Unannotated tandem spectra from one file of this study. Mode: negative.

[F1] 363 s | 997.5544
m/z 521.271 (56); 520.268 (999); 478.284 (46); 477.281 (90); 476.278 (75); 433.236 (257); 280.236 (48); 279.233 (73); 202.079 (22); 171.006 (16); 152.996 (464)

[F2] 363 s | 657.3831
m/z 657.383 (999); 595.391 (12); 594.387 (133); 476.280 (12); 469.339 (10); 299.171 (11); 203.082 (17); 202.079 (102); 73.043 (49)

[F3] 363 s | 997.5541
m/z 521.271 (56); 520.268 (999); 478.284 (63); 477.281 (138); 476.278 (123); 433.236 (262); 280.236 (66); 279.233 (104); 202.079 (33); 152.996 (445)

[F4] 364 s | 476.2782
m/z 476.278 (999); 279.233 (859)

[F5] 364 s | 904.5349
m/z 904.535 (999)

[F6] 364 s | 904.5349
m/z 476.278 (999); 427.248 (109); 279.233 (618); 202.079 (107)

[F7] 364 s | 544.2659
m/z 544.266 (999)

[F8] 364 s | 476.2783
m/z 476.278 (999)

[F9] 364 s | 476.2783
m/z 476.278 (999); 279.233 (858)

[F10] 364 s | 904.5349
m/z 477.281 (66); 476.278 (999); 427.249 (42); 279.233 (432); 202.079 (134); 196.038 (47)

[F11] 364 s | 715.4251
m/z 715.419 (999); 484.277 (135); 280.237 (48); 279.233 (55); 202.079 (154)

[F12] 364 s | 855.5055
m/z 855.505 (999)

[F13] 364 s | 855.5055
m/z 428.252 (70); 427.248 (999); 202.079 (87)

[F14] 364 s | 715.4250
m/z 484.278 (999); 202.079 (478)

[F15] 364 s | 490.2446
m/z 427.249 (999); 279.233 (103); 202.079 (113); 61.988 (704)

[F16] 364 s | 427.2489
m/z 427.249 (999)

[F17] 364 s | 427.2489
m/z 427.249 (999); 202.079 (126)

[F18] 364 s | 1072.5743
m/z 1072.574 (999)

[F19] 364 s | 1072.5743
m/z 596.294 (65); 595.290 (999); 477.282 (83); 476.278 (171); 315.049 (34); 280.236 (39); 279.233 (280); 241.012 (78); 152.996 (94)

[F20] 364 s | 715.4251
m/z 715.425 (999); 484.278 (110); 202.079 (62); 79.493 (51)

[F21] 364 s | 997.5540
m/z 521.272 (60); 520.269 (999); 478.285 (72); 477.282 (155); 476.279 (128); 433.236 (260); 281.240 (22); 280.237 (79); 279.233 (118); 202.079 (30); 152.996 (472)

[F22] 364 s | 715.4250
m/z 715.425 (999); 652.428 (35); 484.278 (132); 79.493 (50)

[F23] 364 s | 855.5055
m/z 428.253 (64); 427.249 (999); 202.079 (107)

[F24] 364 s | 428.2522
m/z 428.253 (999); 202.079 (20)

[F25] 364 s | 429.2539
m/z 429.257 (999); 385.270 (6); 353.243 (6); 208.074 (24); 203.082 (12); 202.079 (78)

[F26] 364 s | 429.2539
m/z 429.257 (999); 208.074 (20); 202.079 (38)

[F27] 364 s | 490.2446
m/z 490.245 (84); 429.256 (43); 428.252 (295); 427.249 (999)

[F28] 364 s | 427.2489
m/z 427.249 (999); 202.079 (67)

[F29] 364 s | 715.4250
m/z 715.422 (173); 484.278 (999); 202.079 (279)

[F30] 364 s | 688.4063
m/z 688.406 (999)

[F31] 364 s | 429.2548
m/z 429.256 (39); 427.249 (999)

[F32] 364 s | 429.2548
m/z 429.257 (999); 414.234 (12); 399.208 (60); 398.206 (8); 385.269 (11); 355.219 (39); 354.215 (12); 353.246 (21); 341.244 (16); 315.224 (22); 314.221 (11); 313.216 (12); 208.074 (38); 208.038 (12); 203.082 (10); 202.079 (78); 178.063 (10); 177.056 (22); 176.048 (26); 164.048 (17); 136.053 (10); 75.009 (23)

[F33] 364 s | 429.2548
m/z 429.256 (999); 414.231 (14); 399.208 (58); 355.219 (44); 353.245 (19); 341.242 (16); 315.224 (21); 208.074 (26); 202.079 (67); 75.009 (28)

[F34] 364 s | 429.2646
m/z 429.265 (999)

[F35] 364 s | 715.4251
m/z 715.425 (378); 431.271 (48); 430.268 (296); 429.265 (999)

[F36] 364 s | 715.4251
m/z 715.422 (999); 652.429 (33); 484.277 (123); 280.237 (16); 279.232 (24); 202.079 (43)

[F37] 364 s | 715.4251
m/z 279.233 (999)

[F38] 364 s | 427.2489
m/z 427.249 (999); 202.079 (25)

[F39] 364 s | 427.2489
m/z 427.249 (999); 202.079 (60)

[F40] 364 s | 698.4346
m/z 698.434 (999)
